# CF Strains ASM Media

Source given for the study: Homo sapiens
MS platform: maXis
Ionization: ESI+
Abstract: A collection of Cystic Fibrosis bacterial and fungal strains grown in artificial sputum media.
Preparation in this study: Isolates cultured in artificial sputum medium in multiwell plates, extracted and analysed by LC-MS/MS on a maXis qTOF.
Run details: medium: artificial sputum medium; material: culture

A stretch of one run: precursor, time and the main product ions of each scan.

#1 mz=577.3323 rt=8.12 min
104.993 25
107.971 8
117.098 10
118.953 8
223.095 8
233.111 21
244.136 11
379.171 100
380.172 25
381.173 14
392.862 10
395.343 17
407.201 61
408.200 18
427.316 10
485.307 8
575.412 16
577.327 19

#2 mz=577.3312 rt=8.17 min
104.990 12
123.115 7
149.020 9
199.093 7
233.111 8
234.116 7
239.152 7
253.831 7
292.230 7
348.142 6
373.989 7
379.170 100
380.178 12
381.176 14
407.200 18
408.197 12
415.973 7
575.406 9

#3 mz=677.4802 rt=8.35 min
95.087 14
169.192 14
184.074 27
199.172 13
260.156 14
269.120 15
340.118 14
343.219 13
345.177 13
345.240 25
353.259 13
378.342 19
425.182 14
439.241 13
495.282 16
519.255 13
648.631 13
677.477 100

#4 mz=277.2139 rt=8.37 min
87.905 10
146.062 23
147.068 25
170.064 10
171.030 9
174.055 18
175.063 100
176.067 14
178.050 9
184.079 8
188.071 18
190.993 10
201.070 11
202.090 17
203.089 9
207.113 13
230.112 12
258.147 10

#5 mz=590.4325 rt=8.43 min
85.032 21
115.074 20
117.087 20
137.100 17
171.068 31
189.080 18
203.056 18
204.157 25
309.234 19
310.322 17
312.202 17
344.207 21
366.127 18
418.283 17
430.408 17
459.332 17
497.301 22
590.432 100

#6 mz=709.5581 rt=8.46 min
184.072 14
353.267 100
353.311 9
354.269 28
379.282 92
380.287 23
381.287 8

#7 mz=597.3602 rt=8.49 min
109.067 18
121.098 15
127.150 18
151.037 26
211.060 18
211.140 28
229.071 19
239.165 28
347.074 16
399.200 42
400.202 21
409.293 43
410.304 21
427.230 18
492.326 16
595.346 24
595.380 19
597.361 100

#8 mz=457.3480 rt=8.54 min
121.098 5
132.088 5
157.079 7
177.170 8
196.114 5
202.080 7
210.127 7
233.004 7
237.054 7
237.139 6
258.016 5
268.299 6
285.924 5
295.224 5
315.138 6
316.300 6
413.265 5
457.349 100

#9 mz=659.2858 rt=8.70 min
165.124 12
205.052 11
262.254 14
264.160 12
274.270 10
281.111 13
302.102 12
311.282 10
391.165 10
476.471 10
521.476 11
538.970 18
542.561 12
583.251 12
585.341 10
633.096 11
656.567 11
659.285 100

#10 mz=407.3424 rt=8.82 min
81.054 7
86.099 6
95.083 6
120.080 8
121.085 7
131.003 6
143.001 7
163.021 6
180.103 7
182.100 8
184.075 8
195.097 7
264.268 9
267.053 6
269.224 6
293.199 6
323.853 6
407.342 100

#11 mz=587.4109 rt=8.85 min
85.062 10
143.063 12
146.000 10
173.077 10
199.166 9
224.088 9
280.158 10
304.977 10
365.108 10
414.264 12
421.255 20
423.262 11
455.320 9
545.376 11
584.382 17
584.572 10
585.389 14
587.408 100

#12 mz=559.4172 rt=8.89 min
97.072 11
107.085 10
120.969 10
127.052 9
157.094 9
163.156 10
184.111 13
198.076 10
229.130 12
334.307 10
397.372 10
421.236 9
493.946 10
517.323 23
518.324 10
525.278 10
541.359 9
559.415 100

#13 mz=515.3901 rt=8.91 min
108.054 9
123.118 11
142.947 8
163.115 9
169.084 8
187.063 11
188.084 9
191.130 8
205.126 9
229.196 10
245.094 8
284.270 8
337.662 8
359.211 8
401.187 9
426.889 9
477.305 8
515.393 100

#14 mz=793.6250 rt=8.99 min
117.094 19
122.054 20
183.106 19
184.074 89
206.152 26
207.133 20
221.176 28
222.174 25
236.159 100
237.164 22
250.177 70
251.180 32
264.186 20
266.170 60
294.162 29
341.307 19
408.312 21
605.550 21

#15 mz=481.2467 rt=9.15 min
184.073 13
200.070 12
205.081 12
228.051 18
245.087 13
250.932 15
282.048 14
290.076 12
326.283 13
327.145 15
380.385 17
425.186 32
426.178 13
441.296 20
478.317 16
479.376 13
479.435 12
481.248 100

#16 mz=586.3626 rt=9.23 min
87.047 8
110.061 10
111.079 8
123.119 9
128.071 100
129.076 8
153.125 7
173.077 9
178.148 8
199.059 9
246.924 9
330.140 8
363.253 9
369.347 8
390.375 9
397.382 8
566.239 8
584.438 10

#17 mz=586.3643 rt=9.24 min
101.075 11
102.095 11
125.094 12
128.070 100
129.074 31
130.074 12
184.076 12
195.080 11
199.031 13
206.044 10
264.270 12
289.197 10
312.184 11
418.425 15
479.087 14
500.991 13
505.021 12
558.048 12

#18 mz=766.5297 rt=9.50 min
131.083 11
162.139 12
164.011 14
184.073 100
185.078 42
186.074 17
201.166 11
267.277 12
341.307 23
342.312 12
623.497 33
624.509 32
625.521 16
627.536 19
628.531 14
722.143 11
762.590 12
763.500 16

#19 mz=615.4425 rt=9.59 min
133.086 18
135.112 16
140.144 14
167.092 12
183.131 19
202.097 14
206.124 13
211.059 13
221.143 18
242.127 15
255.223 13
276.160 13
297.329 13
305.116 14
331.109 16
331.185 13
612.908 15
615.440 100

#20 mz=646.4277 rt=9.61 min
87.046 18
117.091 19
133.089 20
193.081 19
234.147 41
247.049 20
252.262 19
262.144 18
264.268 53
280.155 27
282.281 24
333.166 19
534.309 22
585.383 20
586.398 43
587.412 30
644.410 38
646.430 100

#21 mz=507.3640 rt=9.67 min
109.102 13
118.094 15
121.100 16
123.115 15
129.065 13
132.101 13
175.073 13
195.099 22
223.799 14
233.225 14
251.121 17
252.300 14
282.930 18
313.275 16
323.263 13
338.148 15
504.277 15
507.366 100

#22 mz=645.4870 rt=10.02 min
111.079 12
116.012 12
144.119 11
189.151 12
241.052 13
252.266 14
260.167 15
262.253 24
281.152 14
320.192 12
339.283 14
350.155 14
471.102 14
504.392 13
642.257 15
643.467 18
643.516 23
645.490 100

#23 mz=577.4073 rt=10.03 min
95.085 21
152.045 14
198.076 16
223.146 17
237.144 24
264.269 17
299.317 14
308.144 14
319.248 14
363.254 60
374.804 15
407.174 16
407.277 72
407.342 14
408.279 37
409.298 14
575.421 20
577.407 100

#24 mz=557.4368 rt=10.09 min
87.044 12
120.081 12
133.084 12
166.088 11
194.165 10
242.285 12
269.305 10
280.255 11
280.288 11
282.051 10
283.264 10
284.269 10
315.317 12
336.359 12
351.156 11
495.347 10
517.389 10
557.436 100

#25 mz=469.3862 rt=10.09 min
88.050 11
93.066 10
124.045 15
172.116 10
177.091 9
178.135 11
199.076 10
260.159 10
263.198 9
270.249 9
302.970 9
303.022 10
453.379 10
466.535 10
467.205 11
467.321 14
467.824 9
469.385 100

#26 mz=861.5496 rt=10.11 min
415.176 89
416.173 20
471.236 96
472.236 23
527.301 100
527.375 15
528.302 26
529.308 13
563.226 18
564.223 13
581.230 26
582.244 12
619.290 13
637.299 24
675.359 17
677.351 13
693.358 17
731.408 25

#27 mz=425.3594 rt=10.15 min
109.098 8
121.100 6
135.119 8
138.909 7
139.097 11
164.978 7
190.164 9
196.981 9
215.116 7
219.040 9
278.690 7
282.318 7
307.310 8
337.213 7
353.223 7
360.127 7
368.298 9
425.360 100

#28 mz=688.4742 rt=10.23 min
117.092 17
135.124 14
198.230 13
251.090 19
258.057 11
262.138 12
308.145 27
550.482 20
551.500 11
570.347 12
576.347 14
628.453 17
629.461 23
685.428 16
685.469 17
686.455 29
686.554 12
688.473 100

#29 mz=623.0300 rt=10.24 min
116.081 34
175.118 31
253.274 29
254.934 29
264.268 100
265.267 71
282.280 44
283.284 45
415.969 55
455.987 31
457.992 42
475.987 32
477.991 41
540.003 95
573.351 44
620.360 41
621.515 29
623.032 75

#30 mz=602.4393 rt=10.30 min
95.091 9
103.055 8
198.863 9
208.063 8
225.077 12
226.086 8
242.279 10
261.141 21
261.177 11
378.184 15
389.276 9
433.249 9
488.295 12
490.312 49
493.268 9
599.442 11
600.423 22
602.434 100

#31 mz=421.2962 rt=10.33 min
114.959 10
139.024 11
149.024 16
172.121 10
210.061 14
221.055 10
223.942 11
239.080 13
250.957 13
251.083 100
252.083 19
252.730 11
273.146 12
309.156 23
310.167 10
350.200 25
351.202 14
405.350 14

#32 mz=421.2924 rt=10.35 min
133.098 12
138.093 13
149.018 12
164.930 13
186.134 15
200.203 14
213.141 15
223.085 14
239.074 17
241.219 12
245.221 14
251.082 100
252.086 28
252.114 13
254.975 15
281.227 13
306.746 13
350.196 29

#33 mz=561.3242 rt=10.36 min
195.122 11
251.045 13
281.295 25
282.281 100
299.306 20
307.111 28
309.326 15
310.311 71
327.339 22
363.171 38
364.176 17
419.232 20
457.274 14
515.323 12
559.382 35
559.465 14
559.517 36
561.325 40

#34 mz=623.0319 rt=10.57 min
99.118 37
115.089 36
207.058 35
264.268 66
285.951 46
351.958 41
455.999 41
487.596 34
512.252 34
540.007 83
557.747 34
558.029 46
591.422 35
619.378 41
620.370 93
620.432 70
621.443 40
623.028 100

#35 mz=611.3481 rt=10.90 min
105.012 12
169.086 11
179.120 12
184.073 11
255.228 15
260.159 12
263.197 19
284.262 15
301.070 10
313.182 100
314.184 48
431.183 10
452.318 10
475.136 11
553.387 66
553.983 17
554.394 43
555.388 11

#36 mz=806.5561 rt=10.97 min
61.029 12
120.971 9
146.982 8
184.072 17
195.006 9
260.294 9
272.168 10
274.150 13
274.185 28
274.274 11
275.143 14
275.184 11
276.159 100
277.159 20
430.349 11
553.385 10
554.397 8
738.548 8

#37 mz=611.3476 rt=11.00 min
110.105 11
203.133 7
225.172 9
238.292 9
256.161 10
263.196 20
281.294 8
282.274 12
313.180 100
314.184 27
381.123 8
406.869 9
415.257 9
553.386 63
554.387 10
555.389 24
562.390 8
609.338 27

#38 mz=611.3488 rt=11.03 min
87.046 16
147.037 11
169.040 10
195.063 9
217.147 11
241.834 9
263.199 13
264.192 23
283.260 9
313.179 100
314.181 29
315.185 10
315.384 12
365.002 9
553.387 58
554.391 23
555.396 13
609.338 25

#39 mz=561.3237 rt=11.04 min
113.095 11
147.122 20
260.201 13
282.282 31
284.282 12
289.217 13
299.304 31
310.312 27
326.322 15
355.367 12
360.840 14
375.108 15
395.023 12
457.266 15
559.329 13
559.380 74
559.516 100
561.326 69

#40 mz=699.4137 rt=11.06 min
132.100 7
138.067 7
157.118 8
166.096 6
184.075 36
297.264 8
310.308 7
312.303 8
314.175 8
338.284 9
366.279 8
475.357 7
546.435 7
553.383 7
563.497 6
643.734 6
697.493 7
699.414 100

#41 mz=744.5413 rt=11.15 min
121.105 17
164.010 33
164.147 17
190.899 16
226.244 17
245.224 17
265.248 27
308.162 19
577.514 20
603.537 19
605.549 18
615.493 35
616.500 18
684.512 17
685.520 17
688.623 19
742.538 28
744.541 100

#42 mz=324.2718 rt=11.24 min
94.068 9
99.014 12
112.022 16
123.084 8
126.035 8
155.018 7
155.077 5
172.046 5
190.035 5
196.114 7
198.127 6
212.877 3
231.051 8
238.166 7
256.266 8
282.305 6
282.342 5
324.270 100

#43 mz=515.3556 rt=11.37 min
143.040 11
144.102 11
182.894 12
213.106 12
251.805 10
252.048 10
257.272 11
275.042 11
284.268 11
290.791 13
291.039 15
307.112 11
354.813 11
426.812 12
500.244 12
512.532 13
513.407 17
515.354 100

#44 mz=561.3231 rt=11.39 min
95.089 17
240.158 12
300.188 16
309.320 16
310.317 33
336.327 11
369.226 12
457.269 13
463.334 19
478.505 12
516.321 22
527.399 13
533.662 12
541.516 13
558.477 11
559.383 38
559.519 78
561.326 100

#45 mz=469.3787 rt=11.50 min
80.956 54
104.973 100
169.089 42
208.908 38
234.034 48
243.016 35
257.735 47
283.188 57
287.186 40
288.181 57
389.210 38
427.337 45
427.801 41
448.256 64
466.304 41
467.330 36
467.546 48
469.377 61

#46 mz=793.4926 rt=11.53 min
157.121 21
164.008 20
184.082 16
185.073 17
193.197 14
216.155 15
244.285 13
276.160 13
363.287 18
404.966 14
543.488 15
605.553 20
615.480 16
616.500 20
649.653 16
673.473 14
789.509 14
793.490 100

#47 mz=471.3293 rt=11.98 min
150.068 7
231.087 8
275.147 7
286.028 8
300.991 8
308.898 6
309.066 9
371.172 7
426.297 7
426.334 6
427.295 7
457.269 9
469.214 12
469.253 7
469.309 8
469.388 20
469.455 8
471.330 100

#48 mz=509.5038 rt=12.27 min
80.945 13
203.107 12
216.913 15
226.218 17
228.231 15
254.244 35
271.208 16
271.276 17
272.273 12
282.280 100
283.279 30
284.293 12
287.044 17
312.310 14
318.786 12
363.788 14
408.786 12
507.324 25

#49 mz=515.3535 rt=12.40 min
174.012 11
184.892 14
251.811 11
257.199 13
301.809 23
319.113 11
321.083 16
326.815 10
408.832 13
415.815 10
459.035 11
471.336 11
485.943 11
512.024 10
512.460 12
513.469 10
513.503 12
515.355 100

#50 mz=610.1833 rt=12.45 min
147.062 27
149.045 74
221.085 55
225.038 24
239.095 82
240.093 21
266.999 39
281.051 23
282.053 23
285.011 62
286.009 25
299.061 57
300.061 21
301.064 22
355.070 100
356.072 61
357.072 43
418.994 43

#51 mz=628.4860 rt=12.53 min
169.125 11
184.886 9
242.295 13
341.299 8
355.288 8
356.916 10
369.302 9
423.323 10
541.590 9
547.695 8
560.172 9
560.500 100
560.552 20
561.506 52
561.599 8
562.497 24
563.404 10
626.561 8

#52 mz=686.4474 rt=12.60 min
91.054 9
110.105 13
133.089 9
228.063 8
268.253 8
419.251 8
455.914 9
462.251 8
525.278 10
560.501 100
560.586 10
561.504 29
562.501 22
567.365 8
571.468 9
646.961 9
684.496 12
684.927 8

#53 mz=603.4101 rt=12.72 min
207.098 9
263.163 11
280.258 12
321.240 8
363.181 11
473.304 10
475.275 14
475.321 13
511.331 12
537.396 76
560.502 11
586.472 9
600.969 8
601.422 14
601.471 10
601.539 18
601.588 10
603.405 100

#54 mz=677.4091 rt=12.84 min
439.203 11
495.267 75
496.271 16
538.399 6
551.329 100
552.332 28
607.392 75
608.394 28
609.395 6
663.454 60
664.455 17
677.409 16

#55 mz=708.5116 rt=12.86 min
439.200 9
495.265 43
496.272 21
545.943 5
551.328 93
551.411 6
552.333 28
553.324 7
607.391 100
607.455 7
608.395 39
608.469 7
609.392 9
639.496 7
663.452 43
664.455 38
665.463 20
704.470 5

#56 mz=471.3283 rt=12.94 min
102.074 5
116.055 5
133.083 5
134.095 5
138.062 6
184.894 5
185.048 5
249.055 8
255.153 5
259.125 6
295.160 5
318.791 8
426.798 6
466.424 7
468.472 6
469.312 7
469.394 7
471.330 100

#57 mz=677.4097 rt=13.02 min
163.115 5
264.273 5
272.178 5
338.313 7
344.369 5
439.201 18
494.468 6
495.264 53
495.351 8
496.267 19
551.330 100
552.327 14
607.391 89
608.391 36
610.367 6
663.452 69
664.451 13
677.405 40

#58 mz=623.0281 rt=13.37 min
111.119 25
123.121 22
164.968 23
258.894 23
274.965 33
331.954 28
339.916 24
352.950 23
415.802 24
427.990 24
431.092 24
455.990 33
475.994 28
479.056 21
540.007 100
558.025 37
595.178 21
623.028 90

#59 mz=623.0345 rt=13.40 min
59.939 21
75.070 18
131.926 18
184.991 19
267.953 20
311.948 18
332.934 23
363.795 18
455.986 23
474.954 18
475.990 28
477.988 28
535.013 21
540.005 61
541.004 27
558.020 46
582.023 21
623.031 100
